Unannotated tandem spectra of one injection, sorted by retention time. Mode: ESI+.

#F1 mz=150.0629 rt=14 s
Masse 128.0191, Int. 100
Masse 100.0242, Int. 53
Masse 150.0630, Int. 45
Masse 106.0367, Int. 31
Masse 105.0032, Int. 30
Masse 118.0347, Int. 20
Masse 146.0297, Int. 20
Masse 86.9927, Int. 11
Masse 82.0138, Int. 9
Masse 110.0085, Int. 8
Masse 105.0334, Int. 8
Masse 123.0137, Int. 6
Masse 68.9823, Int. 5

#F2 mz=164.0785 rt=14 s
Masse 100.0242, Int. 100
Masse 106.0368, Int. 72
Masse 102.0218, Int. 58
Masse 118.0347, Int. 44
Masse 105.0334, Int. 36
Masse 150.0070, Int. 22
Masse 164.0788, Int. 19
Masse 120.0322, Int. 18
Masse 141.0013, Int. 17
Masse 82.0139, Int. 10
Masse 159.0493, Int. 10
Masse 84.9598, Int. 9
Masse 84.0115, Int. 9
Masse 146.0297, Int. 7

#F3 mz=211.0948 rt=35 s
Masse 211.0934, Int. 100
Masse 167.0701, Int. 34
Masse 193.0849, Int. 13
Masse 167.0944, Int. 6
Masse 55.9890, Int. 5

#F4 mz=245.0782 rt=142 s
Masse 86.0965, Int. 100
Masse 245.0783, Int. 23

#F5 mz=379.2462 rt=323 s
Masse 379.2455, Int. 100
Masse 105.0335, Int. 9
Masse 125.0967, Int. 7
Masse 107.0856, Int. 7
Masse 95.0856, Int. 7
Masse 161.0960, Int. 6
Masse 127.1118, Int. 5
Masse 81.0704, Int. 5
Masse 147.1174, Int. 5
Masse 163.1116, Int. 4
Masse 173.1331, Int. 4
Masse 105.0704, Int. 4
Masse 296.9083, Int. 4
Masse 127.0748, Int. 4

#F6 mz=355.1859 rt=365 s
Masse 355.1863, Int. 100
Masse 337.1742, Int. 11
Masse 95.0855, Int. 10
Masse 81.0702, Int. 9
Masse 93.0702, Int. 6
Masse 145.1019, Int. 5
Masse 107.0854, Int. 5
Masse 127.1353, Int. 4
Masse 62.9961, Int. 4
Masse 63.9244, Int. 4

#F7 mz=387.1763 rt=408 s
Masse 387.1780, Int. 100
Masse 97.1009, Int. 4
Masse 125.0958, Int. 4
Masse 57.0702, Int. 3
Masse 133.0859, Int. 2
Masse 55.0548, Int. 2
Masse 198.1962, Int. 1
Masse 111.1041, Int. 1
Masse 79.0544, Int. 1
Masse 62.9823, Int. 1

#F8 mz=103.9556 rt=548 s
Masse 62.9295, Int. 100
Masse 58.0656, Int. 5
Masse 60.0813, Int. 4

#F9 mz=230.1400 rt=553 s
Masse 230.1400, Int. 100
Masse 148.0868, Int. 13
Masse 124.0877, Int. 8
Masse 197.2072, Int. 8
Masse 139.1466, Int. 7

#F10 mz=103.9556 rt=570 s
Masse 62.9295, Int. 100
Masse 76.8327, Int. 5
Masse 89.7269, Int. 5

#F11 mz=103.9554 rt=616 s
Masse 62.9295, Int. 100
Masse 64.9293, Int. 6
Masse 77.4795, Int. 5

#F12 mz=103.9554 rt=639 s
Masse 62.9294, Int. 100
Masse 63.2577, Int. 5
Masse 59.4648, Int. 4
Masse 80.4971, Int. 4
Masse 86.9133, Int. 4
Masse 51.4117, Int. 4

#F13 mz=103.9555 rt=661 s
Masse 62.9294, Int. 100

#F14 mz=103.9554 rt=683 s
Masse 62.9294, Int. 100

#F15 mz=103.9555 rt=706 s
Masse 62.9295, Int. 100

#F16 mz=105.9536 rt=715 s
Masse 97.0076, Int. 100
Masse 64.9276, Int. 49
Masse 78.9972, Int. 15
Masse 99.0032, Int. 8
Masse 60.9869, Int. 5

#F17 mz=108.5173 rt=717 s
Masse 67.9352, Int. 100
Masse 86.0064, Int. 86
Masse 85.0069, Int. 31
Masse 77.0013, Int. 10
Masse 95.0116, Int. 7
Masse 85.9454, Int. 6
Masse 68.9430, Int. 5
Masse 94.0120, Int. 4

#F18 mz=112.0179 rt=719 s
Masse 70.9421, Int. 100
Masse 89.0019, Int. 87
Masse 88.9524, Int. 58
Masse 98.0072, Int. 43
Masse 106.9629, Int. 14
Masse 88.0043, Int. 9
Masse 71.9405, Int. 6
Masse 97.0095, Int. 4

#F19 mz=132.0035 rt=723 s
Masse 72.9374, Int. 100
Masse 113.9636, Int. 59
Masse 90.9477, Int. 56
Masse 122.0191, Int. 43
Masse 88.0042, Int. 34
Masse 90.9032, Int. 26
Masse 62.9294, Int. 22
Masse 99.0032, Int. 21
Masse 97.0094, Int. 19
Masse 121.9660, Int. 17
Masse 108.9582, Int. 13
Masse 89.0019, Int. 13
Masse 98.0072, Int. 7
Masse 115.9640, Int. 6

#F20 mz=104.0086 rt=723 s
Masse 97.0076, Int. 100
Masse 62.9294, Int. 40
Masse 78.9972, Int. 17
Masse 99.0032, Int. 7
Masse 60.9869, Int. 7

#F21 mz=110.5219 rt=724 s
Masse 87.0040, Int. 100
Masse 77.9989, Int. 16
Masse 88.0041, Int. 10
Masse 96.0092, Int. 6
Masse 72.9373, Int. 5
Masse 90.9476, Int. 4

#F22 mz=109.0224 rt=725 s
Masse 67.9352, Int. 100
Masse 87.0041, Int. 32
Masse 86.0064, Int. 24
Masse 85.9455, Int. 5
Masse 68.9430, Int. 5
Masse 72.9374, Int. 5

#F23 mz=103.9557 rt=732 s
Masse 97.0076, Int. 100
Masse 78.9972, Int. 15
Masse 62.9294, Int. 9
Masse 99.0032, Int. 6
Masse 60.9869, Int. 6

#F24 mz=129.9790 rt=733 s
Masse 87.0041, Int. 100
Masse 113.9637, Int. 31
Masse 97.0075, Int. 16
Masse 96.0092, Int. 13
Masse 77.9988, Int. 12
Masse 88.9525, Int. 10
Masse 125.9609, Int. 8
Masse 70.9421, Int. 6
Masse 107.9500, Int. 6
Masse 111.9683, Int. 6
Masse 86.0064, Int. 5

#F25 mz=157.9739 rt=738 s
Masse 125.0024, Int. 100
Masse 97.0075, Int. 39
Masse 106.9918, Int. 35
Masse 78.9971, Int. 10
Masse 111.9683, Int. 6
Masse 55.9348, Int. 6
Masse 128.9502, Int. 5
Masse 112.1122, Int. 4

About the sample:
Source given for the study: environmental samples
MS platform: Q Exactive
Sample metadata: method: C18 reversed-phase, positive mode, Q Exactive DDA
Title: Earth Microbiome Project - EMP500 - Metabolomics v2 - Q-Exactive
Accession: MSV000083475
